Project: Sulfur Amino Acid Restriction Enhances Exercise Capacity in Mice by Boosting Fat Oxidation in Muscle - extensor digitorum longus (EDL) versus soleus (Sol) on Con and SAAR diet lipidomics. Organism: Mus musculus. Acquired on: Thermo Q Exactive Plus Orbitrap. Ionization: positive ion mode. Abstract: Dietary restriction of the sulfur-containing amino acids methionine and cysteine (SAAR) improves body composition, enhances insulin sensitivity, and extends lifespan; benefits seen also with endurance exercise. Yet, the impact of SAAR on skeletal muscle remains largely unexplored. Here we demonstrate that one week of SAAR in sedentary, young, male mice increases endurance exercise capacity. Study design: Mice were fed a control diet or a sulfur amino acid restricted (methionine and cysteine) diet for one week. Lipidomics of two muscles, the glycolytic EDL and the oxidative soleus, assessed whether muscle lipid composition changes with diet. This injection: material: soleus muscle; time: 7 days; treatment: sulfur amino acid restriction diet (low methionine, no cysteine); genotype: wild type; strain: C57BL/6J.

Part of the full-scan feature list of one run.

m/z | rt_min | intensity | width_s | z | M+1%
824.770 | 20.20 | 7.3e7 | 8 | 1 | 57
926.815 | 20.20 | 2.0e7 | 10 | 1 | 64
888.801 | 20.20 | 1.4e7 | 11 | 1 | 66
894.848 | 20.20 | 5.8e6 | 8 | 1 | 62
880.831 | 20.20 | 1.5e6 | 8 | 1 | 64
850.786 | 20.25 | 2.9e8 | 10 | 1 | 59
920.863 | 20.25 | 1.9e7 | 11 | 1 | 67
551.503 | 20.25 | 2.6e6 | 13 | 1 | 33
855.739 | 20.25 | 2.3e6 | 10 | 1 | 53
892.833 | 20.25 | 1.0e6 | 10 | 1 | 67
922.842 | 20.25 | 7.9e5 | 10 | 1 | 74
932.862 | 20.27 | 1.1e7 | 13 | 1 | 65
934.878 | 20.27 | 8.9e6 | 11 | 1 | 66
906.847 | 20.27 | 6.9e6 | 10 | 1 | 62
577.518 | 20.29 | 5.0e6 | 13 | 1 | 46
914.815 | 20.29 | 4.2e6 | 11 | 1 | 75
984.875 | 20.29 | 1.4e6 | 11 | 1 | 29
918.848 | 20.31 | 1.2e6 | 13 | - | -
876.801 | 20.34 | 3.7e8 | 10 | 1 | 62
946.878 | 20.34 | 2.3e7 | 10 | 1 | 66
960.893 | 20.34 | 1.1e7 | 10 | 1 | 60
881.755 | 20.34 | 2.5e6 | 14 | 1 | 63
941.827 | 20.34 | 9.5e5 | 13 | 1 | 63
948.858 | 20.34 | 8.2e5 | 14 | 1 | 78
875.977 | 20.34 | 7.2e5 | 11 | - | -
958.878 | 20.38 | 1.2e7 | 13 | 1 | 67
603.534 | 20.38 | 3.3e6 | 11 | 1 | 37
902.816 | 20.41 | 2.4e8 | 11 | 1 | 64
972.894 | 20.41 | 1.1e7 | 11 | 1 | 64
838.785 | 20.41 | 1.4e6 | 17 | 1 | 66
986.909 | 20.43 | 4.4e6 | 10 | 1 | 59
984.896 | 20.43 | 4.1e6 | 13 | 1 | 77
931.849 | 20.43 | 2.8e6 | 14 | - | -
952.831 | 20.43 | 1.2e6 | 17 | 1 | 67
907.770 | 20.45 | 2.9e6 | 14 | 1 | 68
864.801 | 20.48 | 4.8e6 | 13 | 1 | 61
928.832 | 20.52 | 2.9e7 | 10 | 1 | 64
956.863 | 20.52 | 7.0e5 | 13 | - | -
369.351 | 20.55 | 1.1e6 | 17 | 1 | 27
666.618 | 20.55 | 1.0e6 | 10 | 1 | 42
933.787 | 20.55 | 7.6e5 | 13 | 1 | 66
890.817 | 20.57 | 8.0e6 | 11 | 1 | 65
954.848 | 20.64 | 1.4e6 | 13 | 1 | 62
852.801 | 20.66 | 1.9e7 | 10 | 1 | 60
916.832 | 20.66 | 5.1e6 | 13 | 1 | 62
922.879 | 20.66 | 8.8e5 | 10 | 1 | 68
934.878 | 20.71 | 1.3e6 | 11 | 1 | 71
878.817 | 20.73 | 6.2e7 | 10 | 1 | 61
948.894 | 20.73 | 2.6e6 | 10 | 1 | 62
883.771 | 20.73 | 1.5e6 | 10 | 1 | 59
960.895 | 20.76 | 2.5e6 | 11 | 1 | 69
904.832 | 20.80 | 5.4e7 | 11 | 1 | 64
974.910 | 20.80 | 1.8e6 | 10 | 1 | 69
986.910 | 20.80 | 1.6e6 | 11 | 1 | 66
933.864 | 20.80 | 1.1e6 | 14 | - | -
909.787 | 20.83 | 1.6e6 | 13 | 1 | 57
932.856 | 20.90 | 3.9e6 | 13 | - | -
